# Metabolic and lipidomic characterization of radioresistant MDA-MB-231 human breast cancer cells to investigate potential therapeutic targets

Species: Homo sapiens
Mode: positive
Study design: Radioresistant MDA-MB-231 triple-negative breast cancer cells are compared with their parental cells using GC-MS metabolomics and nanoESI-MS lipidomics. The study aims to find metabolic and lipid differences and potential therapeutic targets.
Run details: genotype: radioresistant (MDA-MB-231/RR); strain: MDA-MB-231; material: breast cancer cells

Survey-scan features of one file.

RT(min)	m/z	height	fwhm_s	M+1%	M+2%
1.39	735.6	1.7e4	2	-	-
1.39	789.5	2.7e4	4	-	-
1.39	827.3	1.8e4	4	-	-
1.39	581.1	1.8e4	5	-	-
1.39	842.6	1.7e4	1	-	-
1.39	1038.8	1.6e4	2	-	-
1.39	579.2	2.9e4	5	-	-
1.39	815.4	2.8e4	6	-	-
1.39	718.5	2.4e4	7	-	-
1.39	896.9	2.2e4	2	-	-
1.39	796.7	2.1e4	4	-	-
1.39	687.4	2.1e4	10	-	-
1.39	705.5	1.8e4	6	-	-
1.39	508.6	1.7e4	2	-	-
1.39	583.0	1.7e4	2	-	-
1.39	595.3	3.2e4	1	-	-
1.39	720.5	3.1e4	3	67	-
1.39	593.5	3.0e4	2	-	-
1.39	577.0	2.7e4	5	-	-
1.39	834.5	2.5e4	2	66	-
1.39	985.6	2.4e4	2	-	-
1.39	784.3	2.4e4	2	-	-
1.39	579.6	2.3e4	7	-	-
1.39	1034.9	2.0e4	5	-	-
1.39	564.3	1.7e4	5	-	-
1.39	895.0	3.2e4	2	-	-
1.39	896.1	3.0e4	4	55	-
1.39	785.1	2.9e4	7	-	-
1.39	1169.4	2.6e4	2	-	-
1.39	615.3	2.5e4	2	-	-
1.39	775.3	2.4e4	6	-	-
1.39	784.6	2.4e4	3	-	-
1.39	718.8	2.1e4	2	-	-
1.39	805.9	2.0e4	2	-	-
1.39	960.2	1.9e4	5	-	-
1.39	742.6	1.9e4	1	-	-
1.39	811.7	1.7e4	1	-	-
1.40	608.9	3.4e4	3	-	-
1.40	799.3	3.2e4	1	-	-
1.40	775.1	3.1e4	5	-	-
1.40	703.4	2.7e4	6	-	-
1.40	563.4	2.6e4	10	-	-
1.40	677.1	2.6e4	2	-	-
1.40	720.7	2.5e4	2	-	-
1.40	766.3	2.4e4	1	-	-
1.40	780.4	2.3e4	3	-	-
1.40	1037.6	2.1e4	4	-	-
1.40	794.0	2.1e4	1	-	-
1.40	821.1	2.0e4	2	-	-
1.40	641.3	2.0e4	3	-	-
1.40	702.4	1.9e4	3	-	-
1.40	1039.8	1.8e4	2	-	-
1.40	632.8	1.7e4	3	-	-
1.40	594.5	3.2e4	4	-	-
1.40	782.7	2.6e4	4	-	-
1.40	777.0	2.6e4	6	65	-
1.40	641.6	2.4e4	5	-	-
1.40	623.1	2.3e4	3	-	-
1.40	532.1	2.2e4	2	-	-
1.40	598.6	1.8e4	4	-	-
1.40	1033.6	1.7e4	1	-	-
1.40	628.0	1.7e4	1	-	-
1.40	895.7	3.4e4	9	-	-
1.40	1009.2	3.3e4	2	-	-
1.40	804.7	2.5e4	3	69	-
1.40	686.0	2.4e4	5	-	-
1.40	532.3	2.4e4	5	-	-
1.40	734.1	2.3e4	1	-	-
1.40	707.6	2.1e4	5	59	-
1.40	1080.8	2.8e4	1	-	-
1.40	797.4	2.6e4	9	-	-
1.40	590.9	2.5e4	3	-	-
1.40	797.8	2.4e4	3	-	-
1.40	623.8	2.1e4	11	-	-
1.40	706.5	1.9e4	4	-	-
1.40	828.9	1.8e4	1	-	-
1.40	763.1	1.8e4	4	-	-
1.40	812.8	1.8e4	5	-	-
1.40	1044.0	1.7e4	3	-	-
1.40	758.5	2.9e4	1	-	-
1.40	833.1	2.8e4	4	-	-
1.40	720.1	2.4e4	2	-	-
1.40	823.3	2.3e4	3	-	-
1.40	791.4	2.1e4	5	-	-
1.40	628.8	1.8e4	4	-	-
1.40	773.2	1.6e4	2	74	-
1.41	805.3	3.0e4	1	-	-
1.41	834.2	2.7e4	3	-	-
1.41	896.6	2.7e4	7	46	-
1.41	1036.7	2.7e4	4	-	-
1.41	758.7	2.7e4	1	-	-
1.41	613.5	2.4e4	3	-	-
1.41	746.7	2.3e4	2	47	-
1.41	826.6	2.2e4	2	-	-
1.41	809.4	2.1e4	5	-	-
1.41	1042.1	2.0e4	2	-	-
1.41	816.2	2.0e4	1	-	-
1.41	790.9	1.9e4	4	61	-
1.41	1034.0	1.7e4	3	-	-
1.41	672.4	1.7e4	2	-	-
